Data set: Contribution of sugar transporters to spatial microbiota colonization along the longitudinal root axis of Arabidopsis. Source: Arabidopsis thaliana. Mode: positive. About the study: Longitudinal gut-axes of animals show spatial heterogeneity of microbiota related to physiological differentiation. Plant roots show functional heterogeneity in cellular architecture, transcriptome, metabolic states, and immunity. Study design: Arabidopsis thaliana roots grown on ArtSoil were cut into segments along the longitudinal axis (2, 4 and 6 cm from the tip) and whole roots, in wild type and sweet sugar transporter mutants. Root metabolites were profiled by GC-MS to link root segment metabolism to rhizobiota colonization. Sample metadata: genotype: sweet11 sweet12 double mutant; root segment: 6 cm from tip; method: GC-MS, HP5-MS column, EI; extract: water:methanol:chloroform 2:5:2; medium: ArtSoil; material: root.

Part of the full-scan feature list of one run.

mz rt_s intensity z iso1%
179.0 897 5.1e3 - -
355.0 897 1.7e3 - -
100.0 897 6.5e3 - -
281.1 897 3.7e3 - -
354.1 897 3.0e3 - -
382.1 897 1.9e3 1 39
180.0 897 1.6e3 - -
157.0 898 2.8e3 - -
245.1 898 3.2e3 - -
299.2 898 3.0e3 - -
390.1 898 2.1e3 1 28
300.1 898 1.3e3 - -
221.1 900 1.5e3 - -
244.1 901 5.9e3 - -
205.1 901 7.8e3 1 24
320.1 901 2.4e3 - -
307.1 901 1.6e3 1 34
319.1 901 6.5e3 - -
160.0 904 1.8e3 - -
462.1 904 1.4e3 - -
319.1 904 2.5e3 - -
160.1 905 1.9e3 - -
333.1 905 4.0e3 - -
334.1 905 1.6e3 - -
205.1 905 3.5e3 - -
232.0 906 1.9e3 - -
332.1 906 6.2e3 - -
191.0 906 3.7e3 1 21
129.0 906 2.8e3 - -
204.1 907 3.8e3 - -
218.1 907 3.3e3 - -
221.0 907 3.2e3 - -
341.0 907 1.7e3 - -
429.1 908 2.0e3 1 41
281.0 908 4.7e3 1 31
355.0 908 2.1e3 1 38
503.1 908 1.9e3 - -
72.2 909 1.9e3 - -
219.0 910 1.6e3 - -
361.1 910 3.0e3 1 30
217.1 910 1.0e4 1 23
331.1 914 1.5e3 - -
85.1 916 3.6e3 - -
99.0 916 1.9e3 - -
71.1 916 4.6e3 - -
113.1 916 1.8e3 - -
227.1 917 6.2e3 - -
353.1 917 2.7e3 1 28
246.0 917 2.2e3 - -
228.0 917 1.8e3 - -
292.1 919 2.6e3 - -
333.1 919 2.5e3 - -
319.1 919 2.8e3 - -
221.0 920 2.3e3 - -
306.1 920 1.5e3 - -
129.0 920 7.6e3 - -
133.0 920 5.4e3 - -
231.0 920 3.2e3 - -
203.1 920 2.7e3 - -
143.0 920 2.6e3 - -
169.0 920 2.5e3 - -
170.0 920 1.4e3 - -
189.0 920 7.8e3 1 23
103.0 920 5.9e3 - -
117.0 920 4.2e3 - -
305.1 920 3.8e3 - -
361.1 920 3.5e3 1 39
243.0 920 2.4e3 - -
345.1 920 1.8e3 - -
435.1 920 1.7e3 - -
271.0 920 1.7e3 1 31
229.0 920 1.3e3 - -
157.0 920 2.2e3 - -
247.1 923 1.7e3 1 28
291.1 923 3.1e3 - -
293.2 926 7.0e3 1 30
211.0 928 7.3e3 1 13
243.0 928 4.0e3 1 23
340.0 928 3.1e3 1 30
201.1 928 2.0e3 - -
232.9 928 1.3e3 - -
332.1 929 1.7e3 - -
190.0 929 1.6e3 - -
327.0 929 1.8e3 1 31
146.0 930 1.4e3 - -
411.1 930 1.6e3 1 33
230.0 931 1.5e3 - -
116.0 931 5.1e3 - -
117.0 932 1.0e4 - -
161.0 932 2.6e3 1 15
118.0 932 1.9e3 - -
361.2 932 3.3e3 1 35
381.0 932 1.7e3 1 27
247.0 932 1.3e3 - -
287.2 932 1.5e3 - -
286.2 932 4.2e3 - -
102.0 933 1.6e3 - -
231.0 933 1.6e3 - -
307.1 933 7.4e3 1 30
204.1 933 6.5e3 - -
191.0 933 5.6e3 - -
157.0 933 5.1e3 1 20
229.1 933 3.9e3 - -
143.0 933 3.6e3 - -
278.1 933 2.6e3 - -
190.0 933 2.5e3 - -
406.1 933 1.4e3 - -
175.0 933 1.3e3 - -
189.0 933 9.2e3 - -
359.2 933 7.0e3 1 30
277.1 933 6.9e3 - -
433.1 933 6.4e3 1 33
129.0 933 6.0e3 - -
435.2 933 4.4e3 1 37
331.1 933 4.1e3 1 31
291.1 933 3.0e3 - -
345.1 933 2.5e3 1 37
245.0 933 2.5e3 - -
220.0 933 2.3e3 - -
423.2 933 1.8e3 1 36
192.0 933 1.4e3 - -
297.1 934 2.3e3 1 33
295.1 935 3.6e3 1 28
281.0 935 3.1e3 - -
222.0 935 2.0e3 - -
369.0 935 1.7e3 - -
221.1 935 6.8e3 - -
140.0 936 7.1e3 - -
246.0 936 1.7e3 - -
123.0 938 2.6e3 - -
61.0 938 1.0e4 1 7
71.1 938 1.0e4 - -
105.0 938 9.9e3 - -
84.1 938 9.7e3 - -
109.1 938 8.1e3 - -
85.1 938 7.5e3 - -
188.1 938 7.1e3 - -
99.1 938 6.9e3 - -
70.1 938 6.4e3 - -
112.1 938 6.0e3 - -
157.0 938 5.5e3 - -
93.0 938 5.3e3 - -
199.1 938 5.1e3 - -
195.1 938 4.9e3 - -
115.0 938 4.3e3 - -
174.0 938 4.1e3 - -
91.0 938 3.8e3 - -
255.1 938 3.7e3 1 25
216.0 938 3.5e3 - -
68.1 938 3.4e3 - -
172.0 938 3.3e3 - -
87.0 938 3.1e3 - -
154.1 938 3.0e3 - -
311.2 938 2.6e3 - -
182.1 938 2.5e3 - -
141.0 938 2.1e3 - -
167.1 938 1.7e3 - -
168.1 938 1.6e3 - -
102.0 938 1.5e3 - -
200.1 938 1.5e3 - -
181.0 938 1.4e3 - -
196.1 938 1.4e3 - -
297.1 938 1.3e3 - -
271.2 938 1.0e4 1 25
204.0 938 8.6e3 - -
299.2 938 8.5e3 1 27
89.0 938 8.3e3 - -
227.1 938 7.0e3 1 25
215.1 938 6.5e3 - -
173.1 938 6.2e3 - -
213.1 938 5.4e3 1 22
241.1 938 5.3e3 1 28
169.0 938 5.3e3 1 20
135.1 938 5.1e3 1 18
101.0 938 4.9e3 - -
121.1 938 4.5e3 - -
283.2 938 4.5e3 1 27
189.0 938 4.3e3 - -
96.0 938 4.1e3 - -
107.0 938 3.9e3 - -
126.0 938 3.8e3 - -
230.1 938 3.7e3 - -
327.2 938 3.7e3 - -
82.1 938 3.5e3 - -
86.0 938 3.3e3 - -
113.0 938 2.9e3 - -
155.0 938 2.9e3 - -
125.1 938 2.8e3 - -
209.1 938 2.7e3 - -
139.0 938 2.5e3 - -
110.0 938 2.2e3 - -
153.0 938 1.8e3 - -
88.0 938 1.7e3 - -
162.0 938 1.7e3 - -
90.0 938 1.6e3 - -
332.1 938 1.5e3 - -
183.0 938 1.5e3 - -
158.0 938 1.4e3 - -
231.1 938 2.9e3 - -
163.1 938 2.5e3 - -
